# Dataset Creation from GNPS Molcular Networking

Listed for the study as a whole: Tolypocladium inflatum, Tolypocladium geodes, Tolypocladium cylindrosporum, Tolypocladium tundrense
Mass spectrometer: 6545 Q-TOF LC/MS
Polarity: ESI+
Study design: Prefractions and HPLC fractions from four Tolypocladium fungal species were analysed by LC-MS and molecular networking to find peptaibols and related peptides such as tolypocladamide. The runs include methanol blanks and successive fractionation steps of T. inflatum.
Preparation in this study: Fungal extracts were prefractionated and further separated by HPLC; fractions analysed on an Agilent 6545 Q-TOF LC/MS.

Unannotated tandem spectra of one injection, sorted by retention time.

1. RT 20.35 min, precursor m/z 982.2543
+ [below 5%]: 73.0468, 299.0633, 448.1103
++ [5-30%]: 281.0501, 296.1670, 297.0811, 341.0162, 357.0704, 359.0245, 373.0985, 374.0986, 429.0883, 430.0892, 447.1161, 503.1058, 519.1382, 982.2540
+++ [above 30% of base peak]: 355.0692, 371.1003, 372.0999, 445.1172, 446.1219

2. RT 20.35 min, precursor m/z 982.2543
+ [below 5%]: 445.1165
++ [5-30%]: 73.0471, 147.0633, 221.0822, 223.0621, 266.9991, 267.9980, 282.0523, 342.0179, 343.0138, 343.0273, 356.0682, 357.0672, 372.0995, 415.0324, 430.0883, 431.0833
+++ [above 30% of base peak]: 281.0499, 341.0157, 355.0691, 371.1001, 429.0889

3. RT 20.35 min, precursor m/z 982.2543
+ [below 5%]: 221.0854, 268.9946, 324.9814, 326.9674, 429.0884
++ [5-30%]: 74.0457, 147.0656, 207.0308, 209.0338, 224.0615, 267.9964, 282.0524, 283.0446, 342.0201, 355.0701, 356.0688, 357.0656
+++ [above 30% of base peak]: 73.0468, 223.0636, 266.9987, 281.0496, 341.0157

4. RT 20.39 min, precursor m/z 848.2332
+ [below 5%]: 240.0739, 272.1782, 312.0946, 355.0685, 356.0667, 372.0994, 385.1158, 459.1385, 504.1068
++ [5-30%]: 238.0793, 239.0769, 311.0982, 848.2325
+++ [above 30% of base peak]: 237.0788

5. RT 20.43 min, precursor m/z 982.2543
+ [below 5%]: 343.0179
++ [5-30%]: 73.0464, 147.0646, 221.0816, 223.0621, 224.0646, 266.9978, 282.0513, 297.0817, 341.0161, 342.0182, 357.0674, 371.0981, 372.1007, 373.0994, 430.0878, 431.0853, 445.1188
+++ [above 30% of base peak]: 281.0505, 355.0687, 356.0697, 429.0878

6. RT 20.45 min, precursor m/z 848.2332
+ [below 5%]: 89.0411, 147.0641, 163.0595, 207.0309, 208.0677, 221.0823, 223.0277, 281.0516, 311.0963, 341.0121
++ [5-30%]: 73.0469, 207.0675, 238.0796, 239.0763
+++ [above 30% of base peak]: 237.0786

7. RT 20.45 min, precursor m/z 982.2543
++ [5-30%]: 73.0463, 147.0662, 207.0320, 221.0824, 223.0630, 266.9969, 282.0491, 283.0497, 342.0168, 343.0141, 356.0710, 357.0679, 371.1006, 372.1011, 415.0341, 429.0878, 430.0894, 431.0859, 445.1216
+++ [above 30% of base peak]: 281.0503, 341.0165, 355.0691

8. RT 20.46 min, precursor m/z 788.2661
+ [below 5%]: 163.0589, 244.1594, 281.0512, 295.0981, 312.1025, 313.0942, 355.0890, 372.1047, 386.1190, 387.1180, 429.0831, 430.0878, 521.1442, 607.1675, 608.1671, 636.7664, 788.2692
++ [5-30%]: 238.0786, 239.0770, 311.0984, 385.1133
+++ [above 30% of base peak]: 237.0782

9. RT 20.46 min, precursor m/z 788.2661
+ [below 5%]: 59.0725, 69.0324, 74.0472, 89.0430, 154.0763, 165.0555, 205.0514, 208.0323, 208.0686, 209.0281, 209.0618, 222.0859, 281.0501, 282.0541
++ [5-30%]: 73.0464, 147.0634, 163.0589, 207.0303, 207.0692, 238.0784, 239.0794
+++ [above 30% of base peak]: 237.0782

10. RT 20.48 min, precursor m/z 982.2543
+ [below 5%]: 223.0614, 284.0459, 299.0839, 357.0679, 505.0976
++ [5-30%]: 281.0494, 297.0800, 298.0835, 341.0154, 342.0168, 356.0694, 372.1019, 373.0985, 374.0890, 429.0876, 446.1197, 447.1173, 519.1369
+++ [above 30% of base peak]: 355.0701, 371.1005, 445.1172, 982.2532

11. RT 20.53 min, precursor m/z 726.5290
++ [5-30%]: 262.1794, 281.0491, 389.1198, 416.0363, 428.2811, 441.3236, 472.1472, 475.2405, 499.3725, 547.2102, 548.3953, 682.5107, 683.4736, 684.4251, 711.1083
+++ [above 30% of base peak]: 119.0839, 120.0911, 432.0865, 453.3559, 681.4693, 682.4719, 726.5281

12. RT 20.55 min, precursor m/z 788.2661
+ [below 5%]: 89.0419, 148.0648, 149.0423, 165.0579, 209.0288, 221.0823, 223.0368, 224.0262, 225.0233, 266.9966, 282.0464, 355.0692, 495.3814, 514.4135
++ [5-30%]: 73.0468, 147.0637, 207.0318, 207.0678, 238.0792, 239.0777, 281.0488
+++ [above 30% of base peak]: 237.0786

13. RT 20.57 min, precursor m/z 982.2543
+ [below 5%]: 223.0624, 282.0515, 298.0795, 431.0873, 504.1122, 671.1534
++ [5-30%]: 281.0501, 297.0816, 341.0148, 356.0687, 357.0651, 372.1016, 373.0979, 429.0865, 430.0874, 446.1201, 447.1166, 519.1371, 982.2542
+++ [above 30% of base peak]: 355.0687, 371.1009, 445.1191

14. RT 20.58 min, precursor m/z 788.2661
+ [below 5%]: 59.0483, 74.0489, 163.0602, 164.0602, 165.0571, 207.0297, 208.0685, 209.0610, 221.0822, 222.0831, 223.0253, 248.9828, 281.0534, 283.0464
++ [5-30%]: 73.0462, 89.0421, 147.0644, 207.0683, 238.0796, 239.0773, 311.0943
+++ [above 30% of base peak]: 237.0782

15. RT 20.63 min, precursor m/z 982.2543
+ [below 5%]: 223.0637, 341.0164, 357.0650, 431.0834, 448.1160, 504.1053, 520.1392, 521.1314
++ [5-30%]: 281.0507, 297.0829, 356.0710, 372.1013, 373.0983, 429.0858, 430.0883, 446.1193, 447.1185, 519.1372, 982.2537
+++ [above 30% of base peak]: 355.0690, 371.1004, 445.1190

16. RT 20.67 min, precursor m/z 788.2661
+ [below 5%]: 221.0838, 222.0822, 237.0528, 281.0493, 282.0526, 312.0956, 313.0927, 363.7858, 369.1211, 371.1142, 385.1143, 459.1369, 459.1577, 460.1356, 607.1730, 657.1129, 682.1923, 788.2668
++ [5-30%]: 238.0793, 239.0762, 311.0950
+++ [above 30% of base peak]: 237.0783

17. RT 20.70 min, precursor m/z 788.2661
+ [below 5%]: 163.0598, 222.0834, 297.0996, 312.0951, 313.0998, 339.1249, 355.0728, 369.1145, 372.0938, 386.1160, 386.1520, 445.1142, 460.1374, 477.3658, 503.1066, 682.1845, 788.2690
++ [5-30%]: 238.0794, 239.0779, 311.0965, 385.1136
+++ [above 30% of base peak]: 237.0779

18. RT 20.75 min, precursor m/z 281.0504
+ [below 5%]: 57.0685, 69.0696, 97.0861, 160.0734, 185.0824, 186.0817, 207.0305, 224.1174, 225.1016, 227.1403, 250.9945, 268.0172
++ [5-30%]: 73.0462, 238.1062, 248.9876, 266.0179, 267.0206
+++ [above 30% of base peak]: 265.0171, 281.0499

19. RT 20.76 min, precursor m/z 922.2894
+ [below 5%]: 208.0327, 248.9883, 283.0472, 326.9621, 357.0696
++ [5-30%]: 74.0481, 147.0635, 148.0662, 207.0311, 223.0623, 267.9984, 268.9932, 282.0490, 324.9872, 342.0158, 343.0133, 355.0685, 356.0709
+++ [above 30% of base peak]: 73.0465, 266.9979, 281.0501, 341.0159

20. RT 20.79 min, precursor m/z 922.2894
+ [below 5%]: 74.0488, 224.0632, 268.9940, 415.0363
++ [5-30%]: 73.0466, 147.0645, 207.0320, 223.0631, 266.9979, 282.0504, 342.0179, 343.0152, 357.0668, 371.0987, 372.1060, 429.0858, 430.0883, 431.0845
+++ [above 30% of base peak]: 281.0500, 341.0167, 355.0690, 356.0696

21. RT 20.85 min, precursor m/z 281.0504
+ [below 5%]: 89.0588, 121.0887, 147.0687, 189.1166, 208.1187, 211.0969, 225.0967, 239.1136, 247.0069, 249.9850, 265.1831, 268.0146
++ [5-30%]: 73.0465, 248.9883, 266.0183, 267.0184
+++ [above 30% of base peak]: 265.0191, 281.0510

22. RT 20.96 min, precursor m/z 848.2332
+ [below 5%]: 73.0467, 147.0657, 163.0608, 221.0834, 281.0483, 282.0522, 283.0478, 312.0965, 355.0698, 356.0706
++ [5-30%]: 238.0797, 239.0759, 311.0968
+++ [above 30% of base peak]: 237.0784

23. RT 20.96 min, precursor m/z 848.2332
+ [below 5%]: 147.0646, 163.0606, 207.0311, 222.0830, 240.0766, 266.9966, 281.0496, 283.0481, 311.0976, 312.0994, 326.9624, 341.0164
++ [5-30%]: 73.0467, 207.0675, 238.0797, 239.0761
+++ [above 30% of base peak]: 237.0783

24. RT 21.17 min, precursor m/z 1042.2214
++ [5-30%]: 74.0488, 221.0844, 222.0846, 223.0615, 266.9970, 282.0507, 283.0476, 297.0811, 341.0188, 342.0186, 357.0694, 371.0982, 373.0974, 400.9841, 415.0360, 429.0870, 430.0895, 489.0512
+++ [above 30% of base peak]: 73.0461, 281.0506, 355.0683, 356.0691

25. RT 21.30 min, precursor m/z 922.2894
+ [below 5%]: 282.0513, 357.0709, 448.1187, 521.1351
++ [5-30%]: 223.0631, 281.0501, 297.0808, 341.0167, 356.0706, 373.0981, 429.0884, 430.0871, 431.0840, 446.1193, 447.1181, 503.1030, 519.1365, 922.2910
+++ [above 30% of base peak]: 355.0694, 371.1009, 372.1005, 445.1190

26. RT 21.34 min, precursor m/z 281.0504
+ [below 5%]: 74.0456, 83.0858, 133.0871, 198.0768, 199.0865, 205.0179, 207.0321, 239.1361, 240.2702, 265.1779, 268.0169
++ [5-30%]: 73.0459, 248.9876, 266.0188, 267.0152
+++ [above 30% of base peak]: 265.0188, 281.0503

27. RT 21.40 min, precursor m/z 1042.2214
++ [5-30%]: 297.0793, 356.0665, 415.0380, 429.0846, 431.0627, 446.1163, 489.0595, 580.1002, 581.1011, 637.0886, 638.0980, 639.0857, 653.1215, 654.1235
+++ [above 30% of base peak]: 355.0691, 371.1004, 372.1014, 373.0981, 445.1147, 505.0840, 579.1011, 1042.2161

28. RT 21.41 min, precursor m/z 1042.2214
++ [5-30%]: 74.0464, 148.0666, 207.0321, 221.0835, 267.9977, 282.0486, 283.0489, 327.9667, 342.0173, 356.0680, 357.0654, 400.9824, 401.9815, 415.0324, 460.9493, 474.9981
+++ [above 30% of base peak]: 73.0467, 147.0653, 266.9977, 281.0500, 341.0167, 355.0685

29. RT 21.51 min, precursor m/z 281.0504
+ [below 5%]: 109.0995, 125.1166, 192.9770, 207.0284, 226.1060, 265.3019, 266.9978, 267.0202, 268.0148
++ [5-30%]: 57.0703, 73.0470, 248.9898, 266.0222
+++ [above 30% of base peak]: 265.0187, 281.0505

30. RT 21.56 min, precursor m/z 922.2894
+ [below 5%]: 221.0837, 593.1535
++ [5-30%]: 281.0503, 297.0823, 355.0694, 356.0707, 357.0701, 373.0985, 429.0874, 430.0890, 431.0849, 446.1196, 447.1166, 448.1188, 503.1058, 519.1376, 520.1408, 521.1373, 922.2834
+++ [above 30% of base peak]: 371.1009, 372.1010, 445.1195

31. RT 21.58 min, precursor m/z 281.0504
+ [below 5%]: 74.0462, 104.0478, 135.1144, 192.0051, 203.0027, 205.0228, 240.1463, 241.1299, 249.9922, 250.9880, 265.3133, 266.1581, 268.0204
++ [5-30%]: 73.0458, 222.1238, 248.9862, 266.0196, 267.0180
+++ [above 30% of base peak]: 265.0196, 281.0496

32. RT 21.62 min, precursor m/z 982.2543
+ [below 5%]: 298.0822, 341.0162, 357.0666, 431.0870, 504.1067
++ [5-30%]: 223.0630, 281.0505, 297.0814, 356.0696, 373.0988, 429.0887, 430.0883, 446.1204, 447.1170, 503.1071, 519.1379, 520.1374, 982.2543
+++ [above 30% of base peak]: 355.0692, 371.1012, 372.1009, 445.1192

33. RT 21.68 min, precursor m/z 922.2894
+ [below 5%]: 237.0767, 341.0209, 374.0991, 431.0864, 503.0993, 922.2874
++ [5-30%]: 222.0835, 281.0494, 297.0818, 356.0701, 373.0972, 430.0899, 446.1187, 447.1170, 504.1062, 519.1373, 521.1364
+++ [above 30% of base peak]: 355.0695, 371.1005, 372.0997, 429.0888, 445.1173

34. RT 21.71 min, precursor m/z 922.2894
+ [below 5%]: 223.0635, 374.0921, 431.0904
++ [5-30%]: 221.0838, 281.0490, 297.0829, 356.0708, 357.0678, 372.1040, 373.0993, 429.0880, 430.0893, 446.1206, 447.1159, 503.1064, 504.1052, 519.1367, 520.1360, 922.2890
+++ [above 30% of base peak]: 355.0691, 371.1008, 445.1182

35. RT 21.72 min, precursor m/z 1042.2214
++ [5-30%]: 341.0165, 415.0370, 429.0852, 489.0538, 505.0865, 506.0835, 507.0896, 729.1422
+++ [above 30% of base peak]: 281.0498, 355.0674, 371.1002, 372.0982, 373.0994, 431.0703, 445.1209, 563.0693, 579.1080, 580.1028, 581.1010, 653.1210, 654.1262, 1042.2135

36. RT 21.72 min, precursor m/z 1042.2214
++ [5-30%]: 207.0318, 221.0826, 222.0824, 223.0644, 268.0031, 282.0459, 324.9856, 326.9622, 341.0162, 342.0189, 356.0701, 400.9844, 401.9804, 402.9823, 415.0364, 475.0018, 476.9998
+++ [above 30% of base peak]: 73.0466, 147.0644, 266.9994, 281.0506, 355.0686

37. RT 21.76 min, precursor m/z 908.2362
+ [below 5%]: 75.0436, 149.0630, 224.0622, 324.9855, 326.9637, 357.0652
++ [5-30%]: 74.0471, 147.0651, 207.0306, 223.0618, 237.0811, 267.9990, 282.0506, 283.0503, 341.0177, 342.0184, 343.0135, 355.0679, 356.0693
+++ [above 30% of base peak]: 73.0467, 266.9977, 281.0500

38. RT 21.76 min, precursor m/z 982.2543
+ [below 5%]: 282.0528, 298.0832, 374.1009, 504.1088, 521.1370
++ [5-30%]: 223.0633, 281.0508, 297.0814, 356.0687, 372.0999, 373.0993, 429.0884, 430.0867, 446.1216, 447.1186, 503.1062, 519.1380, 520.1354, 982.2560
+++ [above 30% of base peak]: 355.0691, 371.1007, 445.1191

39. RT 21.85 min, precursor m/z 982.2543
+ [below 5%]: 207.0313, 221.0838, 297.0822, 343.0169, 415.0370, 431.0846
++ [5-30%]: 73.0466, 147.0643, 223.0629, 266.9982, 282.0510, 342.0183, 356.0691, 357.0691, 371.0990, 372.0994, 373.0973, 429.0880, 430.0877
+++ [above 30% of base peak]: 281.0505, 341.0167, 355.0690

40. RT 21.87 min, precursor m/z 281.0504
+ [below 5%]: 57.0726, 74.0456, 135.1138, 197.0668, 207.0580, 226.1590, 239.1404, 240.0741, 240.1248, 264.1768, 265.2736
++ [5-30%]: 73.0462, 75.0423, 207.0288, 248.9854, 252.9803, 266.0206, 267.0153
+++ [above 30% of base peak]: 265.0181, 281.0503

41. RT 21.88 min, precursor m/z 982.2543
++ [5-30%]: 221.0795, 223.0625, 281.0518, 282.0524, 297.0814, 298.0813, 341.0151, 356.0689, 373.0998, 429.0880, 430.0829, 431.0861, 446.1215, 447.1209, 448.1117, 519.1382, 520.1389, 982.2534
+++ [above 30% of base peak]: 355.0679, 371.1013, 372.1006, 445.1191

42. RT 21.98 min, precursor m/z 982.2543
++ [5-30%]: 237.0764, 281.0493, 282.0511, 297.0805, 341.0112, 356.0689, 357.0682, 373.0976, 430.0894, 447.1211, 503.1071, 505.1057, 519.1362, 520.1398, 579.1060, 982.2570
+++ [above 30% of base peak]: 355.0689, 371.1003, 372.1026, 429.0852, 445.1197, 446.1175

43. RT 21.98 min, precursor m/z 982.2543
++ [5-30%]: 73.0462, 147.0662, 207.0314, 221.0843, 223.0638, 224.0616, 266.9979, 267.9973, 282.0488, 342.0168, 343.0137, 357.0660, 371.0983, 373.0931, 430.0871, 431.0850, 445.1211
+++ [above 30% of base peak]: 281.0491, 341.0169, 355.0690, 356.0696, 429.0872

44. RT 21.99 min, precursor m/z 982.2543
+ [below 5%]: 149.0467, 208.0317, 268.9948, 282.0506, 283.0460, 327.9626, 327.9867, 357.0650
++ [5-30%]: 74.0506, 147.0649, 207.0314, 221.0841, 223.0650, 267.9976, 281.0500, 341.0167, 342.0144, 343.0112, 355.0690, 356.0679
+++ [above 30% of base peak]: 73.0467, 266.9980

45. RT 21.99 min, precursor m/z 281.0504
+ [below 5%]: 75.0422, 128.0606, 212.1038, 225.1053, 226.1052, 239.1136, 239.1348, 240.1479, 240.2630, 248.0018, 250.9692, 252.9572, 268.9995
++ [5-30%]: 73.0476, 135.0592, 248.9881, 266.0223, 267.0144, 268.0152, 268.0345
+++ [above 30% of base peak]: 265.0185, 281.0505

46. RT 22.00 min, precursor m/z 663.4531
+ [below 5%]: 58.0748, 131.0822, 147.1170, 153.0644, 327.0771, 363.1757, 364.1713, 441.2062, 495.4369, 497.2717, 498.2715, 553.3333, 607.3863
++ [5-30%]: 57.0699, 383.1394, 440.2074, 551.3278, 552.3307
+++ [above 30% of base peak]: 439.2046, 495.2647, 496.2662

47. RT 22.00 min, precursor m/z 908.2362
++ [5-30%]: 73.0467, 147.0640, 148.0680, 207.0304, 221.0817, 223.0631, 266.9984, 268.9987, 282.0510, 283.0473, 297.0806, 342.0169, 343.0143, 357.0688, 371.0985, 415.0362, 429.0865, 430.0862
+++ [above 30% of base peak]: 281.0502, 341.0168, 355.0689, 356.0694

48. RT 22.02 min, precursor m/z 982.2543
++ [5-30%]: 221.0857, 224.0656, 281.0498, 356.0666, 357.0662, 373.0989, 431.0906, 446.1209, 447.1110, 457.1161, 503.1044, 505.0863, 505.1093, 519.1348, 520.1378, 579.1009, 982.2527
+++ [above 30% of base peak]: 355.0674, 371.0995, 372.0978, 429.0910, 445.1189

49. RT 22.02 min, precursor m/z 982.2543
+ [below 5%]: 123.0395, 225.0595, 268.9953, 324.9860
++ [5-30%]: 74.0484, 148.0634, 207.0320, 209.0268, 223.0621, 267.9986, 282.0498, 283.0468, 342.0154, 343.0143, 355.0665, 356.0687, 400.9831
+++ [above 30% of base peak]: 73.0465, 147.0639, 266.9990, 281.0500, 341.0161

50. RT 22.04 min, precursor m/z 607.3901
+ [below 5%]: 57.0710, 147.0632, 157.1222, 235.0991, 281.0551, 371.0983, 383.1387, 467.2379, 497.2706, 503.1147, 537.3058, 553.3348, 554.3416, 562.3654
++ [5-30%]: 327.0763, 355.0672, 439.2025, 496.2673
+++ [above 30% of base peak]: 495.2643, 551.3281, 552.3292, 607.3891

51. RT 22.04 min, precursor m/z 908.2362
+ [below 5%]: 492.0612, 503.1044, 519.1417
++ [5-30%]: 223.0616, 224.0638, 225.0585, 266.9939, 281.0505, 297.0789, 356.0712, 373.1004, 374.0967, 430.0919, 445.1186, 447.1103, 504.1048, 908.2354
+++ [above 30% of base peak]: 355.0693, 371.0999, 372.1011, 429.0846, 446.1201

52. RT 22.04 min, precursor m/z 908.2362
+ [below 5%]: 503.1034
++ [5-30%]: 147.0650, 207.0309, 223.0628, 237.0763, 266.9981, 267.9991, 282.0527, 283.0481, 297.0811, 299.0774, 342.0185, 343.0105, 357.0664, 371.1000, 429.0869, 430.0878
+++ [above 30% of base peak]: 73.0470, 281.0509, 341.0160, 355.0696, 356.0684

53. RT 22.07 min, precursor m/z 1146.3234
++ [5-30%]: 221.0836, 223.0625, 281.0501, 297.0840, 356.0695, 373.1010, 430.0884, 431.0844, 446.1183, 447.1163, 503.1057, 504.1037, 519.1366, 520.1398, 1113.2854, 1114.2776
+++ [above 30% of base peak]: 355.0681, 371.0999, 372.1017, 429.0883, 445.1185, 1146.3234

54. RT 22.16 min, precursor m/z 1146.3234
++ [5-30%]: 221.0842, 223.0640, 281.0500, 356.0687, 357.0690, 372.1029, 373.0976, 430.0889, 431.0843, 446.1215, 447.1169, 503.1067, 504.1098, 519.1342, 1111.2848, 1112.2886, 1113.2848, 1146.3215
+++ [above 30% of base peak]: 355.0691, 371.1001, 429.0871, 445.1182

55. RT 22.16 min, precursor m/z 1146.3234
++ [5-30%]: 73.0470, 147.0642, 221.0836, 223.0622, 266.9979, 282.0494, 297.0820, 342.0197, 343.0145, 357.0658, 372.0999, 373.0984, 416.0360, 430.0899, 431.0850, 445.1183
+++ [above 30% of base peak]: 281.0501, 341.0168, 355.0683, 356.0692, 371.1003, 429.0872

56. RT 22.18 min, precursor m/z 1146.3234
++ [5-30%]: 221.0836, 223.0633, 341.0153, 356.0683, 373.1010, 430.0886, 447.1202, 503.1039, 505.1059, 519.1369, 1111.2812, 1112.2881, 1113.2834, 1114.2805, 1146.3243
+++ [above 30% of base peak]: 281.0498, 355.0700, 371.0994, 372.1007, 429.0875, 445.1176, 446.1172

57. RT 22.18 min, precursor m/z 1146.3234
++ [5-30%]: 73.0463, 147.0663, 221.0836, 223.0625, 266.9979, 282.0495, 342.0182, 343.0127, 357.0696, 373.0950, 430.0883, 431.0845, 445.1192, 446.1217, 503.1065
+++ [above 30% of base peak]: 281.0505, 341.0173, 355.0689, 356.0685, 371.1010, 372.1004, 429.0879

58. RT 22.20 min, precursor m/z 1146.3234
++ [5-30%]: 167.0545, 221.0815, 281.0490, 356.0703, 373.0983, 430.0895, 446.1179, 447.1211, 503.1082, 504.1133, 519.1386, 520.1381, 577.1220, 1111.2886, 1112.2926, 1113.2947
+++ [above 30% of base peak]: 355.0683, 371.0997, 372.0992, 429.0876, 445.1170, 1146.3213

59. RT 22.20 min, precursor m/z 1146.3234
+ [below 5%]: 282.0522, 342.0163
++ [5-30%]: 73.0459, 147.0637, 221.0851, 266.9977, 297.0804, 298.0834, 341.0167, 343.0145, 357.0681, 372.1009, 373.0983, 430.0881, 431.0840, 445.1183, 446.1184
+++ [above 30% of base peak]: 281.0504, 355.0692, 356.0697, 371.0996, 429.0879

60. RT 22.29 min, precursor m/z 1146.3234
++ [5-30%]: 221.0841, 223.0619, 281.0504, 295.0981, 356.0705, 357.0654, 372.1006, 373.0977, 430.0891, 446.1189, 447.1145, 503.1057, 519.1384, 520.1401, 1111.2833, 1112.2972, 1114.2802, 1146.3273
+++ [above 30% of base peak]: 355.0696, 371.1009, 429.0881, 445.1182
